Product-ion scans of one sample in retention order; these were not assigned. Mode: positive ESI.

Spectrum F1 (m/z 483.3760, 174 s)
86.0650;27.76 / 114.0278;5.08 / 120.0754;6.96 / 132.0767;36.43 / 146.0575;6.14 / 170.1331;11.86 / 182.1340;100.00 / 183.1378;12.40 / 184.0773;8.84 / 198.1311;4.71 / 200.1461;59.33 / 201.1497;6.75 / 218.0982;12.61 / 223.0775;18.03 / 267.2298;59.03 / 268.2330;10.75 / 295.2263;47.92 / 296.2288;10.72 / 313.2379;43.14 / 314.2410;8.07 / 320.2486;30.91 / 321.2514;6.54 / 331.1893;20.34 / 336.1686;17.19 / 338.2599;20.13 / 339.2625;4.26 / 374.2220;6.86 / 382.2433;16.60 / 396.2588;4.31 / 398.2393;12.51 / 405.3406;5.28 / 418.2217;4.61 / 423.3525;4.75 / 433.3369;13.95 / 451.3480;51.27 / 452.3508;15.77

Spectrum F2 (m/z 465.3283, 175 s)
86.0651;64.26 / 87.0683;3.57 / 111.0162;8.54 / 120.0754;5.97 / 121.0745;3.73 / 132.0766;30.98 / 133.0789;3.27 / 137.0717;7.10 / 139.0874;7.90 / 146.0961;3.85 / 165.0695;9.86 / 168.1174;35.47 / 169.1206;4.30 / 170.1329;100.00 / 171.1360;12.76 / 178.1018;5.42 / 196.1145;49.61 / 197.1178;5.29 / 222.1691;3.89 / 250.1652;14.28 / 268.1776;13.88 / 278.1616;20.42 / 279.1653;4.39 / 281.2099;22.06 / 296.1743;17.48 / 297.1808;4.44 / 309.2065;21.19 / 310.2114;5.13 / 311.1652;3.59 / 398.2397;16.53 / 399.2438;4.84 / 400.2451;5.08 / 412.2562;10.38 / 434.2196;5.62 / 448.2340;4.39 / 465.3289;14.78

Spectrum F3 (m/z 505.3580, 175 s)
166.0627;2.51 / 204.1181;4.07 / 220.1147;7.55 / 222.1302;14.29 / 238.0893;2.37 / 315.1938;10.69 / 317.2097;8.49 / 358.2277;25.34 / 359.2304;5.50 / 360.2429;69.87 / 361.2464;18.09 / 390.2550;4.48 / 392.2704;60.45 / 393.2740;14.26 / 471.3160;3.42 / 473.3309;13.70 / 474.3335;4.17 / 503.3419;25.51 / 505.3578;100.00

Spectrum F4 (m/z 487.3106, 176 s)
86.0652;2.53 / 120.0750;3.34 / 132.0772;3.10 / 152.1208;5.53 / 182.1342;7.06 / 183.1378;5.66 / 196.1145;2.72 / 200.1460;4.44 / 201.1502;3.42 / 204.0817;2.80 / 205.0655;2.78 / 218.0986;22.46 / 219.1017;3.52 / 223.0775;34.67 / 224.0806;4.14 / 236.1104;4.16 / 267.2289;3.23 / 268.2334;4.09 / 279.1447;3.74 / 296.2296;3.35 / 314.2408;3.33 / 318.1574;3.24 / 321.2523;2.99 / 331.1900;37.55 / 332.1929;8.58 / 336.1686;31.23 / 337.1716;6.12 / 374.2228;11.49 / 375.2252;3.63 / 382.2440;4.88 / 384.2404;2.62 / 398.2407;4.25 / 416.2719;2.50 / 452.2492;8.66 / 452.3509;5.21 / 487.3105;100.00

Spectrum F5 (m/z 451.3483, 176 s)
86.0655;37.70 / 132.0770;44.29 / 149.0730;5.73 / 180.1185;46.56 / 181.1226;7.62 / 182.1341;100.00 / 183.1374;10.21 / 198.1302;57.32 / 199.1350;7.32 / 200.1461;49.63 / 201.1503;6.24 / 265.2137;26.44 / 266.2170;4.52 / 267.2295;36.16 / 268.2330;8.12 / 287.1878;6.05 / 293.2106;12.20 / 295.2259;25.44 / 296.2305;4.96 / 311.2216;22.30 / 312.2245;3.36 / 313.2372;21.44 / 314.2417;5.23 / 318.2359;5.22 / 320.2484;15.32 / 321.2514;4.19 / 336.2435;9.34 / 338.2596;8.74 / 382.2423;4.60 / 433.3371;5.04 / 449.3302;5.06 / 451.3447;11.05

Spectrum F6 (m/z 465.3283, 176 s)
86.0650;63.09 / 87.0685;5.57 / 111.0166;6.46 / 120.0750;7.01 / 132.0766;34.18 / 133.0796;3.98 / 137.0717;5.44 / 139.0872;6.42 / 146.0933;3.25 / 165.0699;10.59 / 168.1169;34.45 / 169.1209;5.42 / 170.1329;100.00 / 171.1359;11.26 / 178.1028;4.86 / 196.1148;52.73 / 197.1182;6.92 / 222.1683;6.18 / 250.1663;14.86 / 268.1774;13.29 / 278.1625;20.02 / 279.1649;4.91 / 281.2099;24.12 / 282.2133;4.38 / 283.2253;3.63 / 296.1737;14.82 / 297.1761;3.86 / 301.2369;3.20 / 309.2063;26.34 / 310.2085;3.73 / 328.2016;4.42 / 398.2396;10.70 / 412.2542;8.44 / 434.2173;4.38 / 448.2313;3.76 / 465.3274;16.53

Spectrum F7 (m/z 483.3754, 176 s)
86.0650;25.46 / 120.0755;4.47 / 132.0771;33.89 / 152.1207;5.48 / 170.1328;12.41 / 180.1189;3.39 / 182.1341;100.00 / 183.1375;12.34 / 198.1308;5.40 / 200.1467;60.45 / 201.1501;9.34 / 218.0985;28.20 / 223.0778;38.26 / 236.1108;5.20 / 267.2302;56.59 / 268.2330;10.88 / 279.1438;5.02 / 295.2270;43.29 / 296.2288;9.48 / 313.2379;45.51 / 314.2405;10.48 / 320.2483;31.47 / 321.2515;6.77 / 331.1901;38.99 / 336.1693;32.96 / 338.2602;18.10 / 339.2633;5.00 / 374.2222;14.18 / 382.2431;11.58 / 398.2396;8.29 / 405.3416;5.94 / 423.3530;3.69 / 433.3376;16.11 / 434.3383;3.78 / 451.3482;52.54 / 452.3515;15.93

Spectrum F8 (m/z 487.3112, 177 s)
86.0650;3.49 / 132.0768;2.80 / 152.1205;6.12 / 182.1345;6.56 / 183.1375;4.43 / 196.1146;3.42 / 200.1467;5.20 / 201.1497;3.39 / 204.0820;2.65 / 205.0659;3.49 / 218.0986;28.37 / 219.1022;4.24 / 223.0778;43.68 / 224.0815;4.90 / 236.1104;4.82 / 237.0952;1.84 / 267.2307;2.44 / 268.2321;3.71 / 279.1443;4.99 / 296.2294;2.69 / 314.2421;2.67 / 318.1579;3.23 / 321.2510;2.21 / 331.1898;40.50 / 332.1931;9.10 / 336.1688;36.38 / 337.1723;6.77 / 339.2618;1.69 / 374.2225;13.15 / 375.2254;3.08 / 382.2437;2.70 / 398.2395;2.04 / 416.2702;1.77 / 452.2496;6.39 / 452.3526;3.73 / 487.3105;100.00

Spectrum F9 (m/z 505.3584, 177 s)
204.1184;3.35 / 220.1150;4.41 / 222.1302;13.78 / 315.1945;6.06 / 317.2102;9.16 / 358.2273;15.56 / 359.2299;3.14 / 360.2429;68.21 / 361.2469;15.19 / 390.2537;2.47 / 392.2707;61.04 / 393.2743;14.49 / 471.3154;2.17 / 473.3311;14.64 / 474.3343;3.86 / 503.3426;16.59 / 505.3583;100.00

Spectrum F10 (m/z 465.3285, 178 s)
86.0649;63.33 / 87.0689;4.05 / 111.0162;4.69 / 114.0639;3.56 / 132.0767;30.88 / 137.0722;7.94 / 139.0872;10.19 / 146.0947;3.61 / 165.0696;10.52 / 168.1170;30.35 / 169.1202;4.40 / 170.1329;100.00 / 171.1362;12.33 / 178.1029;5.47 / 196.1145;56.05 / 197.1181;7.18 / 222.1676;6.15 / 250.1661;14.28 / 268.1771;12.88 / 278.1627;17.15 / 279.1642;3.80 / 281.2101;26.15 / 282.2131;4.59 / 283.2236;3.09 / 296.1741;15.27 / 309.2063;25.76 / 310.2082;5.08 / 328.2024;3.72 / 398.2399;5.34 / 412.2560;4.87 / 465.3277;18.26

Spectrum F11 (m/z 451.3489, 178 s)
86.0651;36.18 / 132.0770;35.64 / 133.0792;3.42 / 149.0734;3.55 / 180.1183;28.03 / 181.1212;3.13 / 182.1341;100.00 / 183.1368;11.96 / 198.1303;39.33 / 199.1328;5.54 / 200.1459;49.83 / 201.1505;6.81 / 265.2135;18.80 / 266.2182;3.91 / 267.2301;43.68 / 268.2332;6.98 / 287.1898;3.25 / 293.2110;7.92 / 295.2261;22.74 / 296.2289;5.36 / 311.2211;13.62 / 312.2284;3.74 / 313.2375;20.04 / 314.2389;3.56 / 318.2318;4.39 / 320.2480;14.55 / 321.2522;5.77 / 336.2450;5.58 / 338.2595;9.08 / 433.3372;5.58 / 449.3328;5.04 / 451.3479;11.98

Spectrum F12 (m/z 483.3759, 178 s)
86.0652;27.34 / 132.0769;36.35 / 152.1213;4.93 / 170.1327;9.20 / 182.1341;100.00 / 183.1374;13.13 / 196.1140;3.54 / 200.1465;65.04 / 201.1498;7.81 / 205.0654;3.44 / 218.0986;24.24 / 223.0776;39.55 / 236.1101;4.57 / 267.2297;57.23 / 268.2327;9.69 / 279.1456;4.39 / 295.2265;45.39 / 296.2269;8.25 / 313.2381;44.51 / 314.2401;9.22 / 320.2484;29.81 / 321.2512;7.46 / 331.1896;40.72 / 332.1919;3.63 / 336.1685;32.15 / 338.2596;18.46 / 339.2629;3.76 / 374.2233;13.06 / 405.3404;5.44 / 423.3520;3.83 / 433.3375;14.82 / 434.3395;3.82 / 451.3481;52.39 / 452.3515;15.30

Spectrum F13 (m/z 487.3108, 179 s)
86.0651;3.33 / 132.0764;2.68 / 152.1208;6.08 / 182.1342;7.79 / 183.1370;4.52 / 196.1147;3.01 / 200.1457;4.93 / 201.1494;3.02 / 204.0823;2.91 / 205.0656;3.03 / 218.0984;28.12 / 219.1014;3.77 / 223.0779;44.97 / 224.0812;4.94 / 236.1105;4.49 / 237.0950;2.12 / 267.2304;2.97 / 268.2338;3.75 / 279.1448;5.50 / 295.2253;1.57 / 296.2289;2.86 / 303.1938;1.59 / 314.2407;3.54 / 317.1729;1.41 / 318.1571;3.32 / 321.2529;2.29 / 331.1897;40.60 / 332.1931;8.70 / 336.1685;33.45 / 337.1717;5.15 / 374.2227;14.07 / 375.2254;3.05 / 434.3390;1.44 / 452.2475;6.13 / 452.3506;4.32 / 487.3103;100.00

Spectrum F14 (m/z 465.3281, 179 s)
86.0649;64.36 / 87.0684;4.46 / 95.0557;3.94 / 111.0160;5.58 / 120.0754;3.76 / 121.0742;5.00 / 132.0771;32.01 / 133.0791;3.24 / 137.0723;8.39 / 139.0874;10.60 / 165.0698;14.23 / 168.1171;29.64 / 169.1212;4.88 / 170.1327;100.00 / 171.1360;14.28 / 178.1021;6.17 / 196.1144;53.47 / 197.1182;8.31 / 222.1682;5.66 / 250.1660;16.38 / 251.1698;3.23 / 268.1769;14.32 / 278.1619;17.86 / 279.1647;3.49 / 281.2092;23.86 / 282.2117;4.32 / 283.2231;3.69 / 296.1744;15.06 / 297.1791;3.87 / 301.2360;3.24 / 309.2060;27.56 / 310.2105;5.39 / 328.2007;3.85 / 398.2379;5.69 / 412.2521;4.88 / 465.3278;17.68

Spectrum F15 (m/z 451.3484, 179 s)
86.0651;43.43 / 132.0767;47.12 / 149.0724;6.65 / 152.1213;3.11 / 180.1182;42.68 / 181.1217;5.84 / 182.1342;100.00 / 183.1370;15.87 / 198.1300;46.48 / 199.1332;6.56 / 200.1461;53.42 / 201.1506;5.77 / 265.2147;19.56 / 267.2297;43.65 / 268.2336;8.06 / 287.1879;5.56 / 293.2095;13.67 / 295.2260;26.03 / 296.2302;6.73 / 311.2240;17.65 / 312.2220;3.79 / 313.2378;25.07 / 314.2405;4.03 / 318.2324;3.67 / 320.2479;16.63 / 321.2509;3.56 / 336.2435;7.61 / 338.2619;10.80 / 339.2641;3.02 / 433.3355;5.89 / 449.3326;6.15 / 451.3456;13.09

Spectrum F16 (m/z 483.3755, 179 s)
86.0650;32.18 / 132.0770;38.96 / 133.0795;3.56 / 152.1212;6.48 / 170.1334;12.29 / 182.1342;100.00 / 183.1383;11.01 / 198.1315;3.86 / 200.1467;62.11 / 201.1492;8.45 / 205.0668;4.06 / 218.0987;27.78 / 223.0780;39.87 / 236.1103;5.98 / 267.2300;56.10 / 268.2326;10.05 / 279.1445;5.38 / 283.2513;3.97 / 295.2266;46.14 / 296.2278;10.64 / 313.2374;45.02 / 314.2407;9.05 / 320.2484;31.01 / 321.2520;8.26 / 331.1897;44.92 / 336.1695;36.13 / 337.1725;3.64 / 338.2600;19.32 / 339.2630;4.41 / 374.2224;15.86 / 405.3394;5.37 / 423.3516;4.83 / 433.3366;15.54 / 434.3404;4.93 / 451.3480;54.88 / 452.3510;15.55

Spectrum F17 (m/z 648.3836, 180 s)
86.0661;7.28 / 100.0822;5.90 / 156.1156;6.40 / 170.1326;6.70 / 178.1014;8.91 / 182.1343;11.67 / 206.1340;19.85 / 210.1312;26.68 / 211.1345;6.54 / 224.1472;22.45 / 232.1157;7.04 / 250.1272;21.45 / 251.1326;6.06 / 253.0544;100.00 / 254.0566;6.81 / 264.1427;6.74 / 266.0878;9.50 / 276.1078;17.85 / 335.1868;6.16 / 355.2502;13.01 / 366.1451;26.15 / 377.2350;9.63 / 379.1728;7.84 / 380.1592;15.91 / 390.1816;32.96 / 391.1859;7.31 / 405.2650;20.19 / 411.1934;11.35 / 490.3240;29.20 / 491.3304;6.82 / 493.2489;10.93 / 550.3802;5.94 / 576.3649;7.10 / 630.3716;23.54 / 631.3776;16.49 / 648.3832;73.34

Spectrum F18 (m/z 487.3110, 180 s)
86.0648;3.03 / 132.0772;2.71 / 152.1205;6.12 / 182.1337;5.44 / 183.1379;4.08 / 196.1152;3.07 / 200.1460;3.00 / 201.1493;2.22 / 204.0820;3.06 / 205.0664;3.49 / 218.0984;27.86 / 219.1013;4.06 / 223.0779;46.26 / 224.0809;5.38 / 236.1102;4.95 / 237.0951;1.54 / 267.2295;1.63 / 268.2325;2.51 / 279.1444;5.15 / 295.2290;1.41 / 296.2273;1.91 / 314.2413;1.96 / 318.1582;2.88 / 321.2513;1.48 / 331.1896;41.06 / 332.1925;8.27 / 336.1687;33.64 / 337.1723;6.82 / 374.2224;12.66 / 375.2252;2.60 / 378.2179;1.67 / 416.2707;1.91 / 452.2486;6.67 / 452.3499;2.66 / 454.2487;1.45 / 487.3104;100.00

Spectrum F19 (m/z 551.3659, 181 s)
152.1189;3.45 / 154.0618;4.03 / 209.0976;49.34 / 210.1002;5.42 / 237.1315;5.60 / 241.1257;45.68 / 242.1288;5.50 / 269.1599;6.47 / 322.1886;64.40 / 323.1931;12.56 / 350.2219;9.88 / 354.2163;28.27 / 355.2185;5.68 / 436.2997;3.84 / 451.3494;5.67 / 478.3097;28.91 / 479.3125;7.35 / 505.3580;97.41 / 506.3616;31.05 / 507.3627;6.48 / 510.3368;12.78 / 511.3434;4.16 / 523.3688;4.27 / 549.3837;5.59 / 551.3644;100.00

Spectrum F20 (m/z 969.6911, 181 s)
487.3102;52.59 / 488.3129;15.37 / 503.3427;24.22 / 504.3461;6.37 / 505.3586;100.00 / 506.3603;27.22 / 507.3644;4.10

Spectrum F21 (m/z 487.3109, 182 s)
86.0649;2.46 / 132.0769;3.59 / 152.1201;5.97 / 182.1346;2.47 / 183.1373;1.57 / 196.1145;3.70 / 200.1471;1.54 / 204.0812;2.60 / 205.0664;4.01 / 218.0987;30.69 / 219.1021;3.51 / 223.0775;45.83 / 224.0811;4.95 / 236.1113;4.93 / 237.0953;1.64 / 279.1452;5.19 / 303.1930;1.82 / 318.1577;2.93 / 331.1899;44.75 / 332.1924;8.76 / 333.1950;1.83 / 336.1689;34.08 / 337.1710;6.85 / 349.2011;1.55 / 374.2221;12.49 / 375.2235;3.27 / 452.2497;2.94 / 452.3506;1.44 / 487.3109;100.00

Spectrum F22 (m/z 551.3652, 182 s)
154.0611;3.16 / 209.0974;47.53 / 210.1004;6.03 / 241.1265;44.85 / 242.1295;5.26 / 322.1890;62.74 / 323.1926;12.55 / 350.2233;3.13 / 354.2166;28.17 / 355.2196;4.65 / 451.3487;5.40 / 478.3103;25.07 / 479.3152;6.99 / 492.3265;2.97 / 505.3584;84.52 / 506.3614;28.88 / 507.3655;4.78 / 510.3378;13.09 / 511.3414;3.55 / 523.3718;4.21 / 551.3644;100.00

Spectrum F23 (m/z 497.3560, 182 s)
86.0651;32.74 / 132.0767;100.00 / 133.0794;8.01 / 139.0873;16.15 / 170.1328;5.15 / 198.1299;9.01 / 240.1806;3.03 / 254.1976;4.28 / 268.1773;8.57 / 282.1929;8.35 / 300.2054;7.34 / 329.2341;4.55 / 416.2862;4.36

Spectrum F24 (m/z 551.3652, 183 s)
154.0613;3.22 / 209.0975;56.40 / 210.1010;7.32 / 241.1260;51.61 / 242.1299;6.22 / 322.1890;74.22 / 323.1923;14.44 / 354.2168;28.32 / 355.2195;5.86 / 451.3483;5.92 / 478.3103;27.03 / 479.3139;7.67 / 505.3582;96.97 / 506.3614;30.62 / 507.3650;6.09 / 510.3368;13.31 / 511.3421;3.68 / 523.3695;4.45 / 551.3644;100.00

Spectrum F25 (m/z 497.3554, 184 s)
86.0650;30.32 / 132.0767;100.00 / 133.0802;7.01 / 139.0872;16.98 / 170.1334;3.25 / 198.1307;8.34 / 240.1805;3.03 / 254.1983;5.11 / 268.1779;9.00 / 282.1941;7.62 / 300.2057;5.59 / 329.2338;5.57 / 416.2865;4.51

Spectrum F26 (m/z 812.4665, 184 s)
116.0433;26.15 / 123.0906;4.64 / 141.1029;3.16 / 182.0437;8.42 / 256.1765;59.62 / 257.1804;8.62 / 331.1381;12.82 / 359.1341;43.07 / 360.1381;10.07 / 369.2662;3.73 / 444.1906;100.00 / 445.1936;28.05 / 446.1904;8.46 / 454.3232;5.72 / 481.2495;3.42 / 499.2598;7.76 / 557.2767;15.34 / 558.2789;5.94 / 584.3142;4.90 / 812.4647;10.24

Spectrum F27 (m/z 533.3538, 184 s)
170.1336;5.00 / 192.1170;3.12 / 195.0801;93.36 / 196.0833;7.07 / 223.1139;55.57 / 224.1188;5.86 / 246.1319;4.71 / 251.1100;17.29 / 264.1433;16.47 / 292.1757;6.57 / 300.2065;3.67 / 308.1728;46.02 / 309.1747;7.97 / 336.2062;30.96 / 337.2076;5.51 / 359.2204;3.83 / 364.2024;3.64 / 376.2797;3.19 / 391.2396;15.00 / 392.2436;3.06 / 402.2567;4.61 / 412.2557;3.78 / 414.2714;16.47 / 416.2721;4.59 / 423.2645;10.13 / 465.3629;4.42 / 475.3138;5.74 / 487.3477;83.89 / 488.3502;25.95 / 489.3550;4.53 / 492.3266;27.37 / 493.3286;9.79 / 504.3263;14.89 / 505.3584;4.69 / 515.3411;7.45 / 533.3536;100.00

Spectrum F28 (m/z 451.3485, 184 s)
70.0311;3.39 / 86.0655;21.51 / 88.0442;3.59 / 102.0628;41.72 / 120.0755;23.12 / 121.0765;3.67 / 132.0768;25.68 / 180.1182;3.52 / 182.1341;100.00 / 183.1375;12.28 / 200.1466;51.37 / 201.1495;8.05 / 267.2305;42.41 / 268.2331;9.11 / 295.2264;17.59 / 296.2304;4.98 / 313.2380;19.03 / 320.2485;19.84 / 321.2491;4.14 / 338.2578;12.79 / 384.2605;17.79 / 385.2534;4.14 / 386.2560;3.74 / 398.2772;5.27 / 416.2866;57.52 / 417.2907;13.57 / 418.2831;8.76 / 433.3358;7.31 / 451.3479;14.62

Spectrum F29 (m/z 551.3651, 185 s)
154.0612;3.94 / 209.0975;63.28 / 210.1009;7.24 / 241.1260;53.81 / 242.1290;7.07 / 314.2222;3.20 / 322.1889;75.88 / 323.1921;14.42 / 354.2166;29.86 / 355.2194;5.85 / 451.3492;6.16 / 478.3105;27.00 / 479.3139;8.11 / 492.3261;3.44 / 505.3582;95.46 / 506.3617;30.30 / 507.3652;4.89 / 510.3368;13.07 / 511.3400;4.16 / 523.3684;3.92 / 551.3650;100.00

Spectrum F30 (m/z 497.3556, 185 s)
86.0651;30.57 / 132.0768;100.00 / 133.0802;7.81 / 139.0874;16.33 / 198.1304;7.41 / 254.1975;4.65 / 268.1775;7.57 / 282.1945;7.51 / 300.2050;6.33 / 329.2339;4.74

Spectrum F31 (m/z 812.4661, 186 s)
116.0435;30.83 / 123.0905;5.83 / 141.1030;3.72 / 182.0432;7.95 / 256.1766;56.10 / 257.1803;9.41 / 331.1381;14.37 / 359.1343;46.22 / 360.1371;10.22 / 361.1351;3.00 / 444.1904;100.00 / 445.1933;28.98 / 446.1920;8.38 / 454.3232;6.40 / 471.2624;3.07 / 481.2481;5.08 / 499.2597;8.33 / 557.2777;15.87 / 558.2800;5.92 / 566.3033;3.01 / 584.3162;6.14 / 812.4657;9.36

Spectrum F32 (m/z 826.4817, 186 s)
100.0825;7.67 / 116.0434;15.28 / 123.0907;4.14 / 128.0813;15.03 / 156.0794;50.49 / 157.0833;4.79 / 182.0431;5.49 / 182.0983;9.70 / 213.1427;25.51 / 214.1459;3.63 / 243.1561;11.80 / 256.1770;37.45 / 257.1810;6.06 / 331.1370;8.28 / 359.1347;25.83 / 360.1378;5.69 / 383.2834;100.00 / 384.2866;23.99 / 385.2879;3.31 / 444.1906;61.43 / 445.1931;17.13 / 446.1920;4.95 / 468.3403;12.47 / 469.3425;3.32 / 481.2474;3.07 / 499.2597;7.92 / 571.2937;36.35 / 572.2975;13.71 / 573.2955;3.91 / 584.3147;7.79 / 585.3186;3.15 / 711.4169;5.87 / 808.4728;4.99 / 826.4811;20.39

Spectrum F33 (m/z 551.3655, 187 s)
209.0975;62.74 / 210.1009;7.84 / 241.1262;54.25 / 242.1295;7.09 / 314.2218;3.66 / 322.1892;80.03 / 323.1923;13.21 / 354.2166;28.91 / 355.2206;6.18 / 451.3501;6.24 / 478.3103;27.91 / 479.3143;8.24 / 505.3585;95.95 / 506.3613;31.54 / 507.3640;5.08 / 510.3371;13.40 / 511.3407;3.63 / 523.3686;3.72 / 551.3648;100.00

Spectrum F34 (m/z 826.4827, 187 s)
100.0828;9.02 / 116.0435;15.66 / 123.0903;3.52 / 128.0812;17.27 / 156.0796;55.22 / 157.0828;4.97 / 182.0436;6.02 / 182.0979;9.20 / 213.1425;26.66 / 214.1453;3.67 / 243.1555;11.27 / 256.1771;41.36 / 257.1800;6.08 / 331.1383;8.59 / 341.2335;3.22 / 355.1563;3.00 / 359.1346;27.17 / 360.1369;6.35 / 383.2833;100.00 / 384.2869;24.11 / 444.1906;66.31 / 445.1935;17.68 / 446.1922;5.16 / 468.3389;12.08 / 469.3423;3.39 / 481.2489;3.08 / 499.2597;7.80 / 500.2623;3.16 / 571.2938;37.62 / 572.2968;14.16 / 573.2959;4.33 / 584.3144;8.42 / 711.4174;5.89 / 808.4716;5.60 / 826.4819;19.85

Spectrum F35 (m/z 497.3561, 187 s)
86.0651;28.05 / 132.0768;100.00 / 133.0799;6.93 / 139.0878;14.53 / 198.1307;7.01 / 254.1968;5.17 / 268.1778;7.50 / 282.1935;7.18 / 300.2048;6.43 / 329.2344;3.38 / 416.2858;3.59

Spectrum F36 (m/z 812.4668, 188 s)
116.0435;30.13 / 123.0906;4.49 / 141.1028;3.14 / 182.0431;8.58 / 256.1767;54.44 / 257.1802;9.25 / 331.1379;14.37 / 359.1345;42.65 / 360.1372;11.07 / 369.2669;3.23 / 444.1904;100.00 / 445.1935;27.17 / 446.1909;7.41 / 454.3228;6.70 / 481.2488;4.14 / 499.2599;7.80 / 557.2776;14.59 / 558.2808;5.96 / 584.3152;6.84 / 812.4657;10.03

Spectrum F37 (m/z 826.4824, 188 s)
100.0828;9.81 / 116.0436;18.87 / 123.0905;4.05 / 128.0816;17.50 / 156.0796;54.05 / 157.0830;4.61 / 182.0441;7.66 / 182.0980;10.28 / 213.1427;25.00 / 214.1459;3.32 / 243.1558;12.54 / 256.1771;40.92 / 257.1805;6.87 / 264.1101;3.16 / 331.1386;10.11 / 341.2347;3.28 / 355.1571;3.16 / 359.1347;28.32 / 360.1379;6.45 / 383.2836;100.00 / 384.2869;24.13 / 389.1467;3.31 / 444.1908;63.82 / 445.1941;17.26 / 446.1911;4.76 / 468.3398;11.13 / 469.3417;3.18 / 481.2487;3.65 / 499.2601;8.95 / 571.2939;34.86 / 572.2966;12.54 / 573.2960;3.70 / 584.3146;8.30 / 711.4169;5.77 / 808.4706;4.93 / 826.4816;18.75

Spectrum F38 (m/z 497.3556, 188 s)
86.0650;30.15 / 132.0769;100.00 / 133.0803;7.67 / 139.0873;16.75 / 198.1300;7.15 / 254.1968;5.14 / 268.1770;7.84 / 282.1942;6.41 / 300.2059;6.11 / 329.2346;4.08 / 416.2868;3.12

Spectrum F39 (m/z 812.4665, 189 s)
116.0436;29.37 / 123.0899;5.93 / 141.1031;3.26 / 182.0443;7.73 / 256.1767;56.15 / 257.1798;8.56 / 331.1381;13.98 / 359.1349;44.21 / 360.1382;9.36 / 361.1321;3.58 / 369.2672;3.29 / 444.1906;100.00 / 445.1938;25.95 / 446.1918;7.30 / 454.3241;5.94 / 471.2655;3.26 / 481.2489;4.02 / 499.2592;8.21 / 557.2775;18.08 / 558.2802;4.37 / 566.3033;3.25 / 584.3154;5.76 / 741.4060;3.78 / 812.4653;9.78

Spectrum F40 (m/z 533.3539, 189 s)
195.0809;60.64 / 196.0844;5.71 / 223.1144;72.22 / 224.1185;10.07 / 249.0961;3.55 / 308.1726;39.67 / 309.1753;7.74 / 336.2051;44.12 / 337.2090;7.56 / 414.2709;9.89 / 416.2690;4.17 / 465.3653;5.22 / 474.3173;2.79 / 487.3469;91.60 / 488.3504;28.71 / 489.3562;3.67 / 492.3264;28.81 / 493.3298;8.47 / 496.2766;5.13 / 504.3250;2.93 / 505.3551;2.98 / 533.3537;100.00

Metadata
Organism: Moorena bouillonii
Mass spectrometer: impact HD
Material: cyanobacterial biomass
Setting: Paracel Islands
Latitude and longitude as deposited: 16.85 N, 112.35 E
Shrimp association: shrimp
Extract: dichloromethane-methanol (2:1)
Project: Moorena bouillonii extracts
